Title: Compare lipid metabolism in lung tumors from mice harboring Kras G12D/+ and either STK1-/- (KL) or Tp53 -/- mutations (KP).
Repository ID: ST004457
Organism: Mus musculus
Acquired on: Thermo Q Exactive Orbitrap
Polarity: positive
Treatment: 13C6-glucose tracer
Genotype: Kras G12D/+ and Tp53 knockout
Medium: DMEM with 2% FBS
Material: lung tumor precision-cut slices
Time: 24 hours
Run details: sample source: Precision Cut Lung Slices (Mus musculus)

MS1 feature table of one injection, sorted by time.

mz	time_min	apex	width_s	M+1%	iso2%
911.789	15.59	1.1e6	29	-	-
847.754	15.59	1.1e6	12	-	-
1445.013	15.59	1.1e6	13	40	-
603.534	15.59	1.1e6	27	46	-
864.801	15.59	1.0e6	28	-	-
824.682	15.59	1.0e6	12	-	-
610.585	15.59	9.4e5	9	-	-
681.685	15.60	8.6e5	6	56	-
888.792	15.61	1.5e6	27	-	-
886.785	15.62	7.1e6	44	-	-
626.608	15.62	2.9e6	8	40	-
897.693	15.62	2.4e6	14	68	26
913.795	15.62	2.0e6	24	65	29
609.581	15.62	1.9e6	8	-	-
591.570	15.62	1.5e6	8	56	-
980.864	15.62	1.1e6	25	-	-
781.711	15.62	9.7e5	13	-	-
913.667	15.62	9.3e5	10	-	-
947.729	15.62	8.8e5	14	44	41
863.743	15.62	6.7e5	7	-	-
949.804	15.63	6.2e6	32	-	-
972.801	15.63	5.7e6	26	-	-
823.678	15.63	1.8e6	26	-	-
910.786	15.63	1.8e6	31	-	-
955.851	15.63	1.8e6	40	47	89
858.751	15.63	1.3e6	12	-	-
700.656	15.63	6.7e5	6	68	-
933.805	15.63	6.4e5	18	-	-
929.809	15.64	1.7e6	19	51	-
954.820	15.65	6.4e5	7	-	-
1054.296	15.66	2.1e6	6	-	-
932.804	15.66	1.2e6	29	-	-
983.873	15.66	8.5e5	23	63	39
918.804	15.66	6.6e5	16	-	-
577.519	15.66	1.8e6	28	28	-
780.707	15.66	1.7e6	23	-	-
686.641	15.66	1.2e6	7	46	-
980.767	15.66	8.1e5	16	-	-
887.788	15.67	4.6e6	45	-	-
973.804	15.67	4.2e6	23	-	-
922.727	15.67	2.7e6	12	58	22
936.833	15.67	1.0e6	26	-	-
953.756	15.67	7.6e5	13	-	-
1055.297	15.68	2.2e6	7	84	54
743.653	15.68	1.9e6	18	-	-
748.696	15.68	7.8e5	25	-	-
602.512	15.68	6.5e5	14	-	-
927.741	15.69	4.3e6	24	-	-
882.743	15.69	2.2e6	17	-	-
953.815	15.69	1.7e6	36	-	-
946.725	15.69	1.7e6	27	-	-
932.756	15.69	1.0e6	17	51	-
697.589	15.70	7.7e5	14	-	-
959.864	15.70	6.8e5	16	-	-
742.649	15.71	3.2e6	19	-	-
896.709	15.71	3.2e6	20	40	-
978.819	15.71	1.6e6	17	-	-
906.794	15.71	1.0e6	12	-	-
943.715	15.71	9.7e5	26	75	-
744.656	15.72	6.5e5	16	-	-
859.756	15.72	6.4e5	15	-	-
929.747	15.73	1.5e6	12	-	-
902.780	15.73	1.1e6	5	-	-
878.728	15.74	6.0e6	19	-	-
928.805	15.74	4.3e6	21	-	-
996.801	15.74	3.5e6	19	73	-
888.822	15.74	2.1e6	15	-	-
821.732	15.74	1.7e6	23	-	-
1000.814	15.74	1.3e6	16	-	-
891.833	15.74	1.3e6	17	-	-
690.676	15.74	1.2e6	7	-	-
711.623	15.74	1.0e6	8	52	-
958.861	15.74	8.9e5	43	-	-
672.665	15.74	7.7e5	7	-	-
1731.522	15.74	6.8e5	11	-	-
1711.472	15.74	6.7e5	14	-	-
881.738	15.75	6.8e6	19	-	-
931.752	15.75	2.9e6	23	-	-
931.815	15.75	1.1e6	23	-	-
691.679	15.75	9.8e5	4	-	-
895.847	15.75	9.6e5	13	65	75
956.807	15.75	8.3e5	19	-	-
928.743	15.76	2.9e6	24	-	-
1706.517	15.76	7.8e5	23	109	-
697.644	15.76	6.6e5	7	-	-
889.826	15.77	2.2e6	13	57	-
921.763	15.77	6.3e5	9	-	-
879.792	15.78	5.3e6	18	-	-
881.799	15.78	5.2e6	19	-	-
880.795	15.78	4.9e6	20	-	-
930.750	15.78	4.7e6	26	-	-
893.700	15.78	2.2e6	20	65	-
905.792	15.78	1.5e6	19	-	-
887.819	15.79	3.9e6	18	-	-
898.726	15.79	1.9e6	10	-	-
917.802	15.79	1.2e6	20	-	-
894.842	15.79	8.7e5	19	-	-
1005.867	15.79	7.5e5	17	-	-
903.783	15.79	6.4e5	16	-	-
954.846	15.80	2.7e6	30	-	-
879.731	15.80	2.4e6	17	-	-
814.688	15.80	9.7e5	4	-	-
999.811	15.81	2.3e6	17	-	-
981.863	15.82	8.8e5	35	-	-
1016.770	15.83	6.9e6	10	74	27
935.828	15.83	1.6e6	21	-	-
901.737	15.83	1.3e6	10	61	-
905.748	15.83	6.3e5	11	-	-
885.812	15.84	6.7e6	19	55	-
884.807	15.84	6.4e6	17	-	-
1451.995	15.84	5.1e6	9	85	-
599.503	15.84	4.2e6	11	40	-
1471.028	15.84	2.8e6	9	-	-
883.808	15.84	2.7e6	10	-	-
602.523	15.84	1.7e6	8	-	-
1475.986	15.84	1.7e6	10	41	-
937.836	15.84	1.2e6	23	-	-
893.839	15.84	1.1e6	17	-	-
892.836	15.84	9.2e5	19	-	-
899.729	15.86	1.1e6	10	-	-
601.519	15.86	3.5e6	10	-	-
932.820	15.86	7.8e5	19	-	-
1473.977	15.87	2.3e6	10	95	-
906.839	15.87	2.1e6	48	-	-
933.822	15.87	1.2e6	21	-	-
1472.032	15.87	9.7e5	9	-	-
1469.022	15.88	6.3e6	9	94	-
1454.002	15.88	2.3e6	9	35	13
934.825	15.88	1.2e6	24	-	-
847.680	15.88	8.8e5	13	-	-
580.529	15.91	7.2e5	29	-	-
952.833	15.92	6.3e6	24	70	-
1007.873	15.92	6.8e5	8	-	-
845.733	15.93	6.3e5	10	-	-
824.654	15.93	9.9e5	6	77	-
868.759	15.93	7.4e5	5	67	-
680.634	15.94	8.2e5	14	-	-
804.743	15.94	7.3e5	20	-	-
875.656	15.94	7.2e5	23	-	-
889.760	15.95	7.5e5	21	-	-
625.519	15.95	7.5e5	20	-	-
857.768	15.96	1.7e6	17	-	-
892.795	15.96	1.4e6	17	-	-
929.754	15.97	7.4e5	16	-	-
860.771	15.98	6.5e5	23	-	-
855.762	16.01	4.3e6	19	-	-
947.708	16.01	1.4e6	11	-	-
858.772	16.02	1.2e6	12	-	-
1686.469	16.02	7.6e5	13	-	-
899.709	16.02	7.2e5	13	74	-
552.507	16.03	1.2e6	14	-	-
859.713	16.03	6.3e5	14	63	55
889.795	16.04	2.4e6	43	-	-
931.773	16.04	1.8e6	26	72	44
978.840	16.04	1.7e6	22	-	-
856.764	16.04	1.3e6	14	-	-
877.865	16.04	1.2e6	16	-	-
863.785	16.04	9.4e5	15	-	-
832.715	16.04	7.6e5	7	-	-
866.798	16.04	6.8e5	9	67	-
854.758	16.05	6.2e6	20	-	-
720.650	16.05	1.4e6	10	63	30
874.715	16.05	7.9e5	7	-	-
929.837	16.07	5.7e6	26	53	-
944.760	16.07	4.8e6	21	27	-
872.709	16.07	4.6e6	23	-	-
977.836	16.07	3.9e6	28	-	-
855.731	16.07	3.6e6	22	-	-
873.853	16.07	3.5e6	19	56	55
872.849	16.07	2.6e6	20	-	-
890.793	16.07	2.3e6	18	-	-
893.800	16.07	2.0e6	26	-	-
948.713	16.07	1.1e6	13	-	-
866.768	16.07	1.0e6	20	-	-
867.833	16.07	5.6e6	20	-	-
858.741	16.07	3.2e6	17	27	21
1688.476	16.07	2.1e6	16	-	-
1684.463	16.07	1.2e6	12	105	-
737.640	16.07	7.4e5	10	44	-
863.759	16.07	7.0e5	4	-	-
1682.516	16.09	4.5e6	12	-	-
1681.514	16.09	1.5e6	12	-	-
862.784	16.09	9.8e5	7	-	-
578.513	16.10	6.3e6	17	-	-
869.699	16.10	4.2e6	22	59	-
868.836	16.10	3.9e6	16	-	-
554.513	16.10	3.0e6	22	41	-
932.844	16.10	1.9e6	24	-	-
1679.506	16.10	1.6e6	14	-	-
874.697	16.10	1.6e6	13	-	-
876.862	16.10	1.2e6	17	-	-
894.802	16.10	1.1e6	20	-	-
897.758	16.10	1.1e6	14	-	-
864.763	16.10	1.0e6	16	-	-
867.772	16.10	9.2e5	12	-	-
933.788	16.10	6.9e5	12	-	-
923.837	16.10	6.8e5	9	-	-
976.833	16.11	5.8e6	25	-	-
869.839	16.11	5.1e6	16	66	89
873.712	16.11	2.4e6	21	-	-
